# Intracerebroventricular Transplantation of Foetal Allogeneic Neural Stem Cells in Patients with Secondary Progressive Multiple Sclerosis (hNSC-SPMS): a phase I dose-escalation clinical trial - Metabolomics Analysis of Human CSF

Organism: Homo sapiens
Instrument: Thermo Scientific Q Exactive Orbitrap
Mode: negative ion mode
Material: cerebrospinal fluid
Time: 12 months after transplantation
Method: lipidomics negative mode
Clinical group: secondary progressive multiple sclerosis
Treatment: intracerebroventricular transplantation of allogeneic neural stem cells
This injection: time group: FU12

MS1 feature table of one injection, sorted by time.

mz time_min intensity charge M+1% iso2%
404.859 0.26 1.3e5 - - -
378.894 0.26 1.3e5 - - -
264.898 0.26 1.3e5 - - -
666.557 0.26 1.2e5 - - -
376.897 0.26 1.2e5 - - -
472.714 0.26 1.2e5 - - -
508.711 0.26 1.2e5 - - -
576.681 0.26 1.2e5 - - -
632.643 0.26 1.1e5 - - -
738.691 0.26 1.1e5 - - -
636.721 0.26 1.1e5 - - -
508.910 0.26 1.1e5 - - -
668.554 0.26 1.1e5 - - -
288.942 0.26 1.1e5 - - -
367.027 0.26 1.0e5 - - -
546.645 0.26 9.7e4 - - -
496.759 0.26 7.7e4 - - -
514.728 0.28 1.3e5 - - -
772.688 0.28 1.3e5 - - -
712.649 0.28 1.3e5 - - -
573.109 0.28 1.3e5 - - -
199.038 0.28 1.3e5 - - -
436.802 0.28 1.3e5 - - -
606.601 0.28 1.2e5 - - -
554.828 0.28 1.2e5 - - -
794.735 0.28 1.2e5 - - -
516.725 0.28 1.2e5 - - -
570.690 0.28 1.1e5 - - -
378.843 0.28 1.1e5 - - -
818.780 0.28 1.0e5 - - -
676.738 0.28 1.0e5 - - -
568.865 0.28 9.8e4 - - -
460.848 0.28 9.8e4 - - -
330.842 0.28 9.4e4 - - -
842.824 0.28 8.6e4 - - -
389.010 0.28 7.9e4 - - -
266.964 0.28 7.8e4 - - -
239.077 0.30 1.3e5 - - -
682.813 0.30 1.2e5 - - -
700.783 0.30 1.2e5 - - -
762.735 0.30 1.2e5 - - -
578.764 0.30 1.2e5 - - -
818.698 0.30 1.2e5 - - -
456.769 0.30 1.2e5 - - -
578.848 0.30 1.1e5 - - -
736.694 0.30 1.1e5 - - -
557.000 0.30 1.1e5 - - -
842.742 0.30 1.1e5 - - -
440.883 0.30 1.0e5 - - -
348.967 0.30 1.0e5 - - -
214.923 0.30 9.6e4 - - -
436.914 0.30 7.7e4 - - -
258.848 0.32 1.3e5 - - -
588.859 0.32 1.2e5 - - -
600.896 0.32 1.2e5 - - -
786.779 0.32 1.1e5 - - -
300.921 0.32 1.1e5 - - -
314.810 0.32 9.9e4 - - -
520.805 0.32 9.0e4 - - -
449.031 0.32 8.7e4 - - -
544.851 0.34 1.3e5 - - -
357.016 0.34 1.2e5 - - -
163.060 0.34 1.2e5 - - -
602.809 0.34 1.1e5 - - -
378.956 0.34 1.1e5 - - -
473.075 0.34 1.0e5 - - -
391.072 0.34 1.0e5 - - -
164.071 0.34 9.8e4 - - -
385.009 0.34 9.0e4 - - -
413.054 0.34 8.4e4 - - -
249.047 0.34 7.7e4 - - -
568.978 0.36 1.2e5 - - -
878.881 0.36 1.2e5 - - -
774.996 0.36 1.2e5 - - -
879.046 0.36 1.1e5 - - -
880.962 0.36 1.0e5 - - -
914.875 0.36 1.0e5 - - -
624.883 0.36 9.6e4 - - -
732.901 0.36 9.3e4 - - -
486.891 0.36 8.9e4 - - -
500.952 0.36 7.2e4 - - -
649.010 0.38 1.3e5 - - -
592.940 0.38 1.3e5 - - -
648.927 0.38 1.3e5 - - -
455.014 0.38 1.2e5 - - -
714.874 0.38 1.2e5 - - -
730.931 0.38 1.1e5 - - -
902.926 0.38 1.0e5 - - -
754.976 0.38 1.0e5 - - -
510.936 0.38 1.0e5 - - -
674.943 0.38 9.9e4 - - -
706.886 0.38 9.9e4 - - -
442.993 0.38 9.7e4 - - -
402.891 0.38 9.3e4 - - -
984.929 0.38 9.1e4 - - -
537.017 0.38 8.9e4 - - -
127.000 0.38 8.6e4 - - -
844.965 0.38 8.6e4 - - -
731.013 0.38 8.6e4 - - -
836.947 0.38 7.4e4 - - -
